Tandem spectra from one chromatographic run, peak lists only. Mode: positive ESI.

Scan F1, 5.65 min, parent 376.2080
95.0880 / 132; 166.0904 / 109; 181.1366 / 105; 230.1581 / 99; 243.0560 / 103;
251.2112 / 99; 260.2267 / 1000; 277.1006 / 132; 294.2014 / 122; 331.2989 / 156

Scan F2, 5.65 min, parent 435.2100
81.0739 / 320; 149.0257 / 960; 207.0725 / 273; 235.1214 / 267; 247.1813 / 513;
277.2092 / 326; 306.1454 / 633; 335.0814 / 313; 417.1744 / 280; 435.2067 / 1000

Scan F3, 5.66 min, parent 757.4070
403.0909 / 902; 424.6546 / 961; 430.1918 / 1000; 444.1454 / 725; 564.8158 / 686;
643.1691 / 706; 644.7590 / 882; 651.3217 / 745; 672.3040 / 824; 740.4055 / 765

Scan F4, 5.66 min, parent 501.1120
219.0313 / 466; 265.1107 / 642; 269.0341 / 311; 269.0496 / 623; 277.0651 / 251;
327.0913 / 275; 400.1311 / 268; 425.0847 / 1000; 461.1674 / 350; 461.1851 / 382

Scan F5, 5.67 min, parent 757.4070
201.0536 / 11; 469.2465 / 11; 558.8131 / 12; 636.2173 / 12; 658.2061 / 14;
693.7695 / 17; 702.0470 / 10; 722.3257 / 13; 739.7549 / 10; 757.4172 / 1000

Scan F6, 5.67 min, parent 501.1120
149.0257 / 262; 219.0275 / 485; 265.1151 / 632; 269.0476 / 245; 327.1075 / 199;
425.0695 / 417; 425.0893 / 1000; 426.0836 / 205; 443.1053 / 635; 461.1721 / 532

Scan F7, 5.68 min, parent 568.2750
106.0581 / 457; 124.0791 / 491; 229.0508 / 875; 282.0891 / 370; 361.1025 / 384;
394.1609 / 498; 409.1307 / 727; 428.2143 / 1000; 457.2268 / 377; 545.2468 / 363

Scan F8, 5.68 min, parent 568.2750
196.1635 / 360; 207.0686 / 392; 229.0507 / 554; 265.1129 / 523; 309.1116 / 327;
423.0881 / 392; 428.2119 / 1000; 493.1701 / 582; 538.2785 / 444; 554.8627 / 333

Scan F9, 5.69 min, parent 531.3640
84.0962 / 268; 89.0603 / 1000; 133.0871 / 548; 149.0183 / 187; 215.1005 / 373;
299.0894 / 292; 308.1925 / 233; 489.1974 / 467; 495.2559 / 191; 495.7906 / 222

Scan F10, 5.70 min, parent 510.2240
203.1858 / 115; 207.0638 / 145; 229.0487 / 191; 232.0742 / 299; 277.1779 / 1000;
278.1835 / 199; 351.2095 / 220; 351.2193 / 427; 492.2437 / 101; 492.4092 / 103

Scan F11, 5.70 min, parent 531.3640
133.0929 / 488; 147.1108 / 400; 149.0216 / 568; 177.1177 / 472; 207.0629 / 776;
265.1116 / 577; 277.0829 / 384; 401.6556 / 1000; 409.1443 / 416; 413.1306 / 392

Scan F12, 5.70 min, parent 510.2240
207.0643 / 353; 208.0821 / 153; 225.1478 / 147; 232.0635 / 210; 277.1837 / 1000;
301.1151 / 163; 326.1401 / 163; 351.2204 / 491; 414.3079 / 157; 510.2293 / 421

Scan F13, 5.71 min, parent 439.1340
121.0276 / 25; 149.0238 / 1000; 157.0505 / 142; 189.0551 / 271; 207.0653 / 849;
208.0695 / 68; 247.0985 / 110; 265.1064 / 109; 277.0681 / 28; 277.0805 / 35

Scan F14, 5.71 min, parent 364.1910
149.0193 / 229; 149.0262 / 447; 165.0309 / 1000; 182.0545 / 262; 182.0614 / 142;
183.0336 / 87; 183.0493 / 154; 200.0614 / 125; 264.1380 / 180; 282.1431 / 313

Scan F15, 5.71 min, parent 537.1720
149.0257 / 453; 167.1384 / 81; 207.0646 / 558; 265.1106 / 1000; 266.1058 / 119;
273.0849 / 61; 273.1022 / 212; 313.1215 / 75; 313.1408 / 72; 438.1512 / 121

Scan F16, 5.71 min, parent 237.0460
99.0376 / 67; 105.0727 / 62; 121.0243 / 56; 128.0750 / 42; 149.0246 / 1000;
182.0762 / 50; 193.0601 / 55; 195.1066 / 160; 208.1094 / 91; 222.1323 / 59

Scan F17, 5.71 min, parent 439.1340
149.0235 / 1000; 150.0248 / 31; 157.0509 / 121; 189.0547 / 262; 190.0588 / 28;
207.0650 / 805; 208.0686 / 61; 247.0974 / 118; 265.1074 / 109; 277.0694 / 59

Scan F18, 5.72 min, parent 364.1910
149.0238 / 1000; 149.0320 / 226; 165.0304 / 508; 182.0576 / 365; 189.0558 / 236;
200.0715 / 105; 207.0599 / 176; 207.0697 / 218; 264.1387 / 167; 282.1467 / 345

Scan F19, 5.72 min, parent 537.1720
149.0232 / 228; 149.0324 / 99; 207.0598 / 116; 207.0688 / 241; 207.0804 / 162;
265.1064 / 1000; 265.1229 / 445; 266.1073 / 139; 433.1615 / 103; 479.1522 / 128

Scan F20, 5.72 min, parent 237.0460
111.0509 / 62; 118.0670 / 62; 149.0260 / 1000; 183.1164 / 106; 193.0507 / 64;
195.1064 / 165; 208.1057 / 135; 208.1193 / 232; 222.1281 / 147; 223.1421 / 114

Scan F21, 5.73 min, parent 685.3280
221.1514 / 11; 303.1817 / 8; 345.0265 / 9; 494.1560 / 9; 514.1211 / 11;
544.1720 / 11; 565.2944 / 7; 628.3502 / 9; 667.3745 / 9; 685.3373 / 1000

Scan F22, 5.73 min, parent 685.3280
268.1185 / 520; 310.0809 / 520; 313.1195 / 533; 314.1335 / 773; 370.1494 / 520;
481.9231 / 507; 483.1608 / 560; 545.3308 / 653; 593.7908 / 666; 618.4896 / 1000

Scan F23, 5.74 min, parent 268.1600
95.0865 / 79; 100.1099 / 67; 100.1175 / 64; 105.0686 / 310; 105.0739 / 107;
123.0814 / 1000; 124.0836 / 54; 133.0645 / 74; 151.0779 / 318; 250.1800 / 55

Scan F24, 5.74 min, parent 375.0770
128.0606 / 247; 129.0522 / 247; 149.0258 / 605; 176.1625 / 282; 207.0660 / 970;
208.0633 / 207; 229.0488 / 1000; 286.1822 / 204; 294.1777 / 157; 312.1777 / 213

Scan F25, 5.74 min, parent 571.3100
89.0591 / 457; 89.0681 / 372; 133.0820 / 226; 133.0925 / 678; 144.0767 / 1000;
177.1082 / 342; 177.1195 / 255; 207.0716 / 234; 265.1197 / 457; 571.3122 / 734

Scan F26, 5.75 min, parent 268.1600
83.0862 / 61; 95.0858 / 107; 100.1119 / 178; 105.0713 / 347; 123.0804 / 1000;
124.0832 / 56; 133.0626 / 98; 140.1116 / 44; 150.0944 / 47; 151.0756 / 407

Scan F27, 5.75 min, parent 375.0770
149.0247 / 1000; 171.0040 / 144; 171.0143 / 157; 207.0639 / 862; 229.0523 / 635;
243.1480 / 173; 248.1755 / 161; 250.1231 / 259; 259.1742 / 155; 317.2060 / 168

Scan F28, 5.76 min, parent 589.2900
207.0598 / 670; 265.1094 / 701; 266.1197 / 505; 284.1506 / 453; 387.2469 / 423;
433.4591 / 505; 447.1691 / 681; 560.3014 / 1000; 568.2775 / 670; 572.1724 / 516

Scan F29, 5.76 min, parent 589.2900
275.1547 / 419; 363.2127 / 529; 367.1768 / 405; 371.1174 / 441; 373.1151 / 412;
393.1475 / 390; 440.0621 / 360; 454.2640 / 934; 513.7994 / 1000; 553.1084 / 456

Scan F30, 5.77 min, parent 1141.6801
516.0551 / 77; 855.3645 / 64; 871.7922 / 64; 874.8671 / 112; 962.7953 / 127;
1012.1068 / 75; 1047.3032 / 107; 1063.2582 / 64; 1124.5414 / 79; 1141.6819 / 1000

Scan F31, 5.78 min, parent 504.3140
164.1046 / 606; 207.0632 / 972; 207.0707 / 676; 227.1279 / 662; 228.1690 / 541;
259.1090 / 564; 270.1587 / 550; 407.2391 / 690; 423.2006 / 972; 487.2367 / 1000

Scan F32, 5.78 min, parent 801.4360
333.1639 / 18; 435.1258 / 18; 449.2055 / 16; 457.1295 / 15; 567.5024 / 34;
619.7482 / 22; 646.2263 / 15; 713.1790 / 24; 720.2288 / 21; 801.4471 / 1000

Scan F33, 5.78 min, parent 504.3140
112.1185 / 752; 149.0231 / 304; 207.0640 / 880; 229.0455 / 344; 232.8197 / 1000;
261.9853 / 552; 303.9976 / 304; 408.3109 / 336; 424.1547 / 392; 459.1847 / 328

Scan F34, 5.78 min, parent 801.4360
329.1852 / 539; 435.1498 / 592; 443.1554 / 500; 501.2468 / 487; 525.4266 / 553;
577.8045 / 1000; 688.2811 / 737; 719.8927 / 855; 734.2789 / 579; 741.3726 / 566

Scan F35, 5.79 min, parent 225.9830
77.0399 / 229; 99.9751 / 318; 123.0214 / 304; 194.0786 / 248; 196.1130 / 857;
210.1245 / 1000; 210.1462 / 276; 211.0931 / 314; 211.1295 / 289; 211.1404 / 703

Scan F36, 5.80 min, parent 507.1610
129.0590 / 128; 149.0228 / 1000; 149.0313 / 142; 193.0505 / 833; 207.0629 / 263;
237.0770 / 196; 267.0679 / 128; 281.0952 / 191; 281.1107 / 206; 356.2031 / 147

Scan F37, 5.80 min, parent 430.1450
124.0831 / 21; 149.0239 / 462; 150.0279 / 64; 207.0661 / 1000; 208.0695 / 50

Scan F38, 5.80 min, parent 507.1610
149.0215 / 686; 149.0312 / 204; 156.1028 / 233; 193.0526 / 1000; 207.0639 / 223;
207.0725 / 157; 237.0807 / 412; 306.2216 / 198; 380.2852 / 202; 436.3085 / 153

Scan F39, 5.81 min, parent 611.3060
154.1233 / 457; 265.1004 / 1000; 281.1251 / 447; 378.0796 / 426; 396.1588 / 426;
405.1365 / 426; 413.1377 / 489; 524.2831 / 542; 550.2562 / 511; 553.7216 / 457

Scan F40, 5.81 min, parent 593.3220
89.0602 / 505; 133.0885 / 324; 144.0767 / 1000; 166.0964 / 251; 221.1488 / 251;
251.0923 / 290; 291.0964 / 230; 370.1370 / 203; 442.2423 / 522; 593.3275 / 413

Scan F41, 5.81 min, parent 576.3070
89.0590 / 1000; 112.1147 / 644; 133.0908 / 522; 198.1291 / 556; 207.0629 / 934;
265.1033 / 600; 265.1152 / 548; 319.0846 / 622; 395.0539 / 835; 503.2115 / 600

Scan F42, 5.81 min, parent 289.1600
118.0632 / 32; 162.0979 / 44; 163.0892 / 39; 174.0828 / 24; 189.0963 / 33;
189.1043 / 115; 192.0887 / 23; 207.1132 / 1000; 208.1122 / 91; 208.1234 / 42

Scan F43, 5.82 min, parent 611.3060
89.0605 / 575; 133.0888 / 1000; 205.1517 / 488; 216.1098 / 525; 334.1330 / 512;
437.1999 / 587; 454.2523 / 775; 492.0254 / 888; 502.7888 / 650; 567.2443 / 537

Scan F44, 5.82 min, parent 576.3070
133.0884 / 1000; 177.1102 / 555; 204.1048 / 338; 207.0638 / 923; 251.0896 / 483;
265.1039 / 555; 266.1848 / 320; 329.1500 / 320; 409.2438 / 332; 493.3403 / 736

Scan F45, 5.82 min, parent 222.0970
165.0719 / 115; 166.0753 / 77; 191.0768 / 38; 192.0791 / 46; 206.0977 / 164;
207.1050 / 1000; 208.1078 / 111; 220.1109 / 123; 220.1257 / 55

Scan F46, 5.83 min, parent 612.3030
157.0475 / 756; 215.0909 / 743; 215.1010 / 641; 277.0751 / 1000; 323.1469 / 603;
325.1994 / 628; 371.1464 / 718; 380.0581 / 654; 583.3272 / 730; 594.3071 / 628

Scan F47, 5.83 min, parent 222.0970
165.0709 / 139; 166.0742 / 85; 178.0493 / 117; 191.0772 / 107; 192.0850 / 68;
205.0902 / 59; 206.0958 / 159; 207.1065 / 1000; 208.1080 / 170; 220.1139 / 116

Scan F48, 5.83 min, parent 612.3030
157.0484 / 567; 258.1179 / 770; 279.2609 / 595; 334.1036 / 1000; 351.1492 / 595;
357.2084 / 757; 381.2239 / 662; 451.2906 / 743; 524.7120 / 770; 572.1396 / 581

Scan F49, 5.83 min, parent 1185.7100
259.1289 / 350; 784.3567 / 375; 939.3962 / 663; 972.3726 / 613; 1035.2910 / 375;
1147.0557 / 350; 1160.0665 / 713; 1167.2891 / 850; 1171.1956 / 338; 1179.1837 / 1000

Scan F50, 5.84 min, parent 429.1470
149.0239 / 528; 201.0938 / 24; 207.0652 / 1000; 241.0393 / 21; 283.1316 / 23;
327.1013 / 21; 348.2115 / 21; 373.1119 / 34

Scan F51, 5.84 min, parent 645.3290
179.1112 / 747; 207.0693 / 798; 273.1740 / 1000; 302.1526 / 545; 358.6661 / 785;
395.0436 / 633; 443.2045 / 494; 502.2523 / 798; 559.2052 / 519; 585.1703 / 798

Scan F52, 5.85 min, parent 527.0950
95.0574 / 111; 98.0760 / 69; 321.0982 / 1000; 322.0953 / 195; 322.1136 / 73;
341.1327 / 71; 353.1245 / 90; 381.1516 / 271; 469.1095 / 512; 470.1121 / 257

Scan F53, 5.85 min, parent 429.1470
149.0240 / 486; 167.1130 / 25; 207.0663 / 1000; 269.0826 / 26; 283.1216 / 58;
297.0984 / 36; 327.0996 / 31; 343.1342 / 56; 357.1167 / 37; 373.1195 / 52

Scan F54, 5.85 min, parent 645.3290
176.0320 / 936; 300.0679 / 979; 343.1287 / 894; 367.1584 / 1000; 387.1832 / 872;
414.4466 / 809; 418.2655 / 809; 464.2236 / 787; 558.1864 / 851; 587.1031 / 957

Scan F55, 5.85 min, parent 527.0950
207.0676 / 179; 207.0831 / 115; 321.0994 / 1000; 353.1225 / 235; 354.1401 / 147;
381.1526 / 829; 382.1469 / 116; 428.1882 / 153; 469.1135 / 457; 470.1234 / 521

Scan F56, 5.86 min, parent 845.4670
265.1788 / 12; 327.1812 / 19; 473.0988 / 16; 546.2704 / 34; 578.8843 / 12;
733.3944 / 21; 818.3217 / 12; 823.4611 / 23; 829.3284 / 15; 845.4700 / 1000

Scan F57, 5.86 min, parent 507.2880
149.0255 / 729; 207.0762 / 588; 265.1096 / 706; 341.1893 / 1000; 391.2353 / 611;
420.1810 / 729; 425.6778 / 611; 448.1838 / 635; 472.2684 / 670; 490.2838 / 777

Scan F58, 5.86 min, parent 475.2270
174.0556 / 519; 207.0628 / 886; 228.1126 / 840; 263.0955 / 934; 265.1142 / 1000;
317.0963 / 495; 337.0475 / 519; 393.1862 / 798; 394.2373 / 557; 457.2493 / 840

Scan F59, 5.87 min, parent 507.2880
140.1110 / 684; 149.0234 / 948; 265.1065 / 960; 305.1591 / 618; 345.2263 / 948;
380.2278 / 605; 403.1871 / 605; 416.2468 / 592; 450.2770 / 645; 489.2108 / 1000

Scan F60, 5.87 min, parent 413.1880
95.0945 / 266; 149.0241 / 1000; 149.0350 / 297; 182.1628 / 363; 207.0676 / 674;
207.0783 / 384; 208.0699 / 220; 239.1716 / 332; 285.1418 / 212; 332.1318 / 410

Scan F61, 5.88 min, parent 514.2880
110.1152 / 460; 133.0850 / 1000; 177.1154 / 547; 207.0692 / 643; 208.0731 / 495;
259.1598 / 512; 303.1752 / 469; 439.3077 / 921; 454.7286 / 591; 479.2830 / 651

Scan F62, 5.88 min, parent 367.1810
203.0554 / 391; 203.0767 / 457; 204.1016 / 320; 229.2020 / 590; 268.2151 / 355;
285.1484 / 743; 285.1680 / 1000; 286.1394 / 427; 326.1613 / 343; 349.2031 / 800

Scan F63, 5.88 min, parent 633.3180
131.0898 / 681; 212.1781 / 639; 265.1152 / 1000; 363.1353 / 570; 420.1559 / 736;
435.6959 / 694; 442.5409 / 944; 457.1276 / 639; 586.1623 / 916; 615.3328 / 570

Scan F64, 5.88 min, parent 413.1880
149.0254 / 1000; 193.0992 / 712; 195.1252 / 438; 240.1200 / 360; 314.1165 / 360;
314.1269 / 800; 324.1445 / 793; 325.1920 / 470; 332.1419 / 572; 367.1512 / 374

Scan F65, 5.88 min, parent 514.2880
89.0584 / 507; 117.0627 / 421; 133.0882 / 974; 149.0264 / 394; 177.1214 / 688;
265.1136 / 500; 317.7552 / 447; 340.6536 / 401; 347.2021 / 454; 514.2823 / 1000

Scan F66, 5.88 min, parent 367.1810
142.9435 / 404; 179.1024 / 302; 184.1397 / 279; 203.0574 / 393; 203.0745 / 534;
203.0856 / 679; 267.1374 / 301; 285.1422 / 777; 285.1671 / 1000; 309.1619 / 291

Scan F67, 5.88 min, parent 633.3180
177.1013 / 780; 207.0704 / 797; 209.1301 / 627; 230.0748 / 814; 249.1076 / 1000;
254.1104 / 644; 311.0507 / 814; 331.1824 / 746; 460.1003 / 830; 473.1317 / 882

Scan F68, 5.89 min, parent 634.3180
133.0845 / 284; 207.0686 / 553; 223.1495 / 319; 354.0638 / 269; 363.1324 / 284;
460.7610 / 461; 574.3096 / 277; 574.7472 / 404; 599.3199 / 1000; 616.2809 / 454

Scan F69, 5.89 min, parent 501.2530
133.0852 / 610; 211.1179 / 419; 227.1394 / 800; 239.1328 / 629; 265.1010 / 543;
305.1277 / 467; 314.2349 / 1000; 387.2178 / 619; 388.1864 / 658; 443.3458 / 476

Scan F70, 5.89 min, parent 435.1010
121.1085 / 123; 149.0213 / 185; 155.0893 / 194; 166.0562 / 129; 207.0583 / 269;
209.0760 / 120; 229.0465 / 1000; 362.1879 / 366; 362.2077 / 459; 377.0849 / 168

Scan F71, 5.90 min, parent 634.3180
217.0983 / 746; 341.1921 / 720; 439.8283 / 760; 461.7876 / 1000; 469.3004 / 827;
502.2299 / 920; 588.3029 / 680; 594.1786 / 653; 604.8104 / 827; 626.8369 / 773

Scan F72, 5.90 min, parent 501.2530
207.0728 / 1000; 230.0930 / 616; 255.1876 / 680; 269.0449 / 949; 297.2760 / 588;
327.0919 / 726; 351.1021 / 673; 361.0371 / 588; 362.2626 / 763; 483.1942 / 524

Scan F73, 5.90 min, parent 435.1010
149.0265 / 472; 207.0664 / 260; 229.0388 / 274; 229.0530 / 1000; 229.0683 / 275;
230.0580 / 521; 234.0405 / 325; 273.0670 / 276; 362.1952 / 321; 362.6881 / 283

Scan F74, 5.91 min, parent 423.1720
149.0239 / 1000; 157.0206 / 314; 207.0763 / 458; 220.0987 / 335; 232.2086 / 412;
263.1073 / 314; 285.1275 / 443; 304.1053 / 330; 328.1922 / 355; 373.2356 / 546

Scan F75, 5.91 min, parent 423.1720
133.0892 / 384; 149.0208 / 434; 149.0284 / 413; 207.0668 / 1000; 229.0439 / 343;
252.1696 / 303; 265.1034 / 418; 277.0635 / 298; 342.1545 / 383; 342.1687 / 424

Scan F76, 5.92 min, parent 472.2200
89.0595 / 218; 149.0255 / 732; 229.0531 / 194; 239.1637 / 178; 263.0989 / 215;
276.2153 / 172; 390.1359 / 1000; 390.2493 / 191; 391.1480 / 182; 472.2166 / 389

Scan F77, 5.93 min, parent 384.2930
100.1120 / 784; 102.0940 / 203; 166.1247 / 513; 167.1321 / 179; 184.1715 / 634;
201.1997 / 1000; 265.2269 / 382; 266.2155 / 681; 283.2378 / 592; 300.2623 / 518

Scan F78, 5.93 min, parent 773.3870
371.1604 / 13; 406.0289 / 21; 422.0884 / 12; 435.0356 / 13; 479.1477 / 14;
479.1658 / 20; 595.1710 / 13; 604.7828 / 35; 660.9727 / 12; 773.3937 / 1000

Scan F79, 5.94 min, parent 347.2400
137.1105 / 37; 165.1024 / 269; 166.1021 / 40; 183.1161 / 265; 247.1798 / 50;
247.1897 / 56; 265.1910 / 1000; 266.1916 / 92; 266.2025 / 38; 289.1283 / 37

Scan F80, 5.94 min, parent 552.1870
89.0602 / 70; 133.0857 / 55; 149.0230 / 1000; 150.0257 / 48; 193.0528 / 503;
237.0773 / 289; 281.1039 / 792; 282.1013 / 71; 282.1139 / 27; 473.1479 / 45

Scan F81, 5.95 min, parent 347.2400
137.1086 / 27; 165.1024 / 541; 183.1143 / 391; 184.1160 / 27; 184.1245 / 23;
247.1744 / 44; 247.1883 / 66; 265.1910 / 1000; 266.1977 / 106; 289.1189 / 26

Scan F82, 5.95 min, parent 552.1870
89.0604 / 66; 133.0886 / 43; 149.0240 / 1000; 193.0499 / 497; 194.0531 / 65;
237.0770 / 221; 281.1019 / 744; 282.1059 / 75; 473.1337 / 42; 473.1471 / 56

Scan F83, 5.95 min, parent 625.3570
89.0622 / 477; 133.0819 / 528; 133.0909 / 322; 155.1055 / 1000; 175.1037 / 208;
177.1152 / 334; 184.0764 / 592; 414.1223 / 199; 585.1858 / 278; 605.1709 / 331

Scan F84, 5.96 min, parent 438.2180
149.0230 / 862; 149.0336 / 1000; 189.0633 / 510; 193.0419 / 237; 193.0578 / 294;
207.0578 / 325; 207.0734 / 626; 251.0959 / 382; 376.7201 / 367; 379.6956 / 225

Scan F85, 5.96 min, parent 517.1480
89.0600 / 98; 133.0859 / 185; 149.0193 / 225; 149.0280 / 304; 193.0518 / 1000;
207.0624 / 82; 265.1057 / 247; 281.1042 / 189; 294.0913 / 105; 464.2622 / 93

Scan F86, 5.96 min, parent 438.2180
131.0937 / 566; 133.0913 / 808; 149.0338 / 550; 166.0895 / 720; 189.0532 / 907;
193.0531 / 962; 207.0634 / 1000; 233.0844 / 760; 251.0901 / 477; 291.0859 / 712

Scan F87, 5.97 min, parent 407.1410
71.0546 / 70; 112.1135 / 170; 149.0216 / 245; 229.0717 / 1000; 275.1652 / 74;
281.1654 / 173; 283.1232 / 77; 366.0460 / 106; 389.2040 / 81; 389.2284 / 173

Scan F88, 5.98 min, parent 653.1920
179.0385 / 453; 243.1501 / 453; 265.1045 / 555; 310.2119 / 453; 403.1021 / 906;
421.1147 / 509; 461.1559 / 1000; 549.1635 / 712; 603.3478 / 601; 609.2079 / 555

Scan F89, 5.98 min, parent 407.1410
162.1469 / 89; 196.1778 / 75; 207.0678 / 87; 210.0825 / 72; 227.0837 / 71;
229.0664 / 1000; 281.1649 / 117; 349.2100 / 89; 357.1909 / 75; 389.2469 / 78

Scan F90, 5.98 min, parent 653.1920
302.1659 / 62; 405.2065 / 53; 421.1195 / 70; 461.1556 / 83; 479.1485 / 70;
504.6762 / 45; 533.2484 / 46; 636.1920 / 58; 644.7128 / 47; 653.1958 / 1000

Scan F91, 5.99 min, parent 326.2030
100.1158 / 171; 107.0920 / 83; 124.1095 / 196; 124.1162 / 432; 125.0947 / 86;
139.0791 / 93; 152.1072 / 1000; 166.1227 / 86; 182.1250 / 88; 183.9202 / 104

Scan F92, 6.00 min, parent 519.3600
207.0687 / 965; 207.0791 / 806; 229.0460 / 1000; 261.0466 / 609; 321.1883 / 816;
338.0936 / 563; 396.2987 / 736; 408.2027 / 632; 419.2499 / 609; 456.2329 / 540

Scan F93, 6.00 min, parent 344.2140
100.1140 / 89; 124.1135 / 520; 125.1012 / 90; 125.1219 / 60; 131.0318 / 62;
142.1255 / 77; 152.1060 / 1000; 152.1144 / 300; 153.0915 / 66; 153.1143 / 67

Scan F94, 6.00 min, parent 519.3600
201.1405 / 322; 207.0663 / 828; 225.0957 / 340; 229.0462 / 577; 265.1098 / 1000;
335.0103 / 686; 375.1247 / 255; 393.0469 / 265; 474.2728 / 265; 491.2253 / 270

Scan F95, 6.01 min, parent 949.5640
591.2540 / 17; 671.1969 / 13; 696.2171 / 21; 764.3856 / 12; 893.9146 / 33;
915.5222 / 29; 920.8304 / 20; 932.2816 / 16; 945.0942 / 16; 949.5577 / 1000

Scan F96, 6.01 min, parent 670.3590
326.1435 / 1000; 436.6884 / 929

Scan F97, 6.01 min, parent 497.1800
149.0247 / 675; 157.0524 / 206; 189.0565 / 345; 207.0654 / 1000; 208.0707 / 123;
247.0935 / 225; 265.1079 / 344; 265.1211 / 230; 277.0734 / 119; 457.1784 / 154

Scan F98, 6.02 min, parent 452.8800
113.0244 / 244; 133.0920 / 150; 144.0804 / 481; 171.0643 / 540; 209.0788 / 1000;
209.0923 / 138; 210.1229 / 258; 246.1519 / 165; 265.1103 / 297; 267.1286 / 279

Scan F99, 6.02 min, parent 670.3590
309.0037 / 1000

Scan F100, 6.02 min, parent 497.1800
149.0249 / 419; 157.0498 / 107; 189.0574 / 187; 207.0651 / 1000; 207.0772 / 354;
247.0994 / 337; 265.1045 / 509; 265.1163 / 304; 266.1081 / 148; 277.0744 / 122

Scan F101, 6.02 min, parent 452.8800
113.0235 / 558; 113.0321 / 177; 171.0644 / 922; 204.9869 / 146; 209.0818 / 1000;
265.1100 / 333; 266.1180 / 136; 307.1199 / 151; 393.2227 / 166; 435.2188 / 130

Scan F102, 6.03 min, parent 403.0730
149.0234 / 91; 192.1844 / 34; 207.0627 / 122; 207.0726 / 78; 247.0708 / 44;
265.1135 / 36; 303.1034 / 75; 313.2004 / 50; 331.2097 / 1000; 332.2197 / 38

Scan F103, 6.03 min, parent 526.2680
207.0683 / 47; 346.3250 / 317; 347.3371 / 33; 400.3312 / 30; 428.3276 / 1000;
429.3318 / 270; 446.3347 / 65; 446.3506 / 41; 508.2856 / 71; 526.2714 / 37

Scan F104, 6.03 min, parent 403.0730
149.0267 / 61; 207.0617 / 36; 207.0706 / 26; 229.0522 / 29; 229.0608 / 42;
265.1076 / 39; 303.0922 / 46; 331.2109 / 1000; 332.2075 / 58; 386.2880 / 41

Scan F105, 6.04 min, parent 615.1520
207.0648 / 830; 229.0504 / 560; 229.0623 / 1000; 240.1820 / 500; 267.0897 / 580;
288.1494 / 690; 291.0649 / 500; 448.9809 / 620; 481.2307 / 610; 598.3179 / 570

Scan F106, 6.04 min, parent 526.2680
346.3212 / 170; 346.3415 / 29; 347.3170 / 40; 347.3284 / 66; 426.3106 / 33;
428.3283 / 1000; 429.3341 / 238; 508.2683 / 44; 508.2973 / 84; 509.2921 / 30

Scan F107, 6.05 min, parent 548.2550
181.1043 / 130; 233.0776 / 123; 264.2568 / 219; 286.2263 / 128; 346.3239 / 1000;
366.2333 / 142; 422.2193 / 179; 448.1927 / 132; 504.2737 / 210; 504.2928 / 599

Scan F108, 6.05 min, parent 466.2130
137.1389 / 329; 149.0226 / 375; 173.0947 / 335; 250.1390 / 1000; 282.1259 / 361;
284.1165 / 335; 324.1526 / 736; 425.0890 / 368; 448.2190 / 407; 466.2066 / 350

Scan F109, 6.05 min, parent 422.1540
88.0368 / 90; 98.0668 / 73; 116.0344 / 69; 121.0286 / 76; 126.0910 / 87;
149.0248 / 1000; 157.0546 / 69; 170.1210 / 410; 207.0648 / 604; 323.1804 / 190

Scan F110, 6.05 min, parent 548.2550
247.2303 / 79; 263.0323 / 77; 316.1992 / 79; 346.3228 / 1000; 347.3261 / 339;
354.2984 / 121; 422.1978 / 154; 422.2087 / 70; 504.2934 / 312; 505.2888 / 212

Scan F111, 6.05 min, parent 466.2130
89.0623 / 474; 250.1413 / 377; 264.1587 / 1000; 266.2491 / 500; 310.1561 / 404;
347.1363 / 412; 384.2064 / 430; 425.2210 / 658; 430.2152 / 439; 449.2267 / 605

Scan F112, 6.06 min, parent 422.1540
79.0624 / 118; 149.0225 / 792; 149.0327 / 285; 170.1161 / 138; 207.0661 / 1000;
207.0797 / 131; 208.0727 / 99; 228.1620 / 129; 323.1793 / 181; 376.3107 / 95

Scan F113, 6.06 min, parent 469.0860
109.1110 / 306; 149.0273 / 1000; 207.0615 / 648; 210.1465 / 260; 229.0473 / 861;
229.0558 / 609; 265.1132 / 538; 281.1029 / 332; 314.1294 / 332; 421.0537 / 332

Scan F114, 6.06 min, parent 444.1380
81.0394 / 218; 128.0731 / 443; 189.0238 / 241; 210.1471 / 745; 224.1756 / 274;
229.0691 / 632; 287.0066 / 213; 345.0622 / 1000; 393.2253 / 371; 403.0970 / 397

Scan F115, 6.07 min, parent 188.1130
79.0549 / 582; 105.0766 / 110; 106.0619 / 667; 106.0675 / 1000; 106.0736 / 255;
107.0706 / 123; 115.0550 / 159; 126.0607 / 99; 143.0836 / 102; 173.0564 / 148

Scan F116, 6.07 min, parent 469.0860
133.0967 / 622; 149.0234 / 439; 196.1971 / 467; 207.0663 / 1000; 229.0426 / 630;
229.0555 / 666; 265.1465 / 518; 281.1035 / 711; 369.1613 / 422; 379.1367 / 415

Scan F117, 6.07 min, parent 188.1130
77.0378 / 85; 79.0528 / 381; 83.0880 / 153; 106.0638 / 1000; 106.0715 / 410;
107.0743 / 105; 115.0639 / 118; 121.0699 / 73; 131.0507 / 94; 145.0662 / 63

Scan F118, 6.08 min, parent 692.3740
185.1413 / 737; 229.0638 / 1000; 331.1273 / 667; 550.2330 / 579; 569.2501 / 597;
573.2715 / 667; 594.2489 / 790; 631.9080 / 579; 660.3251 / 579

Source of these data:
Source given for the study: cover crops
Preparation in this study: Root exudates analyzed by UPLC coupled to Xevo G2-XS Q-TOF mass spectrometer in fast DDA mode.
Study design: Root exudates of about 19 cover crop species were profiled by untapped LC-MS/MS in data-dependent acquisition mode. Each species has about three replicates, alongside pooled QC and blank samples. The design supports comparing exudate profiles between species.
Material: root exudate
Data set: CoverCrop RootExudates LCMS/MS DDA
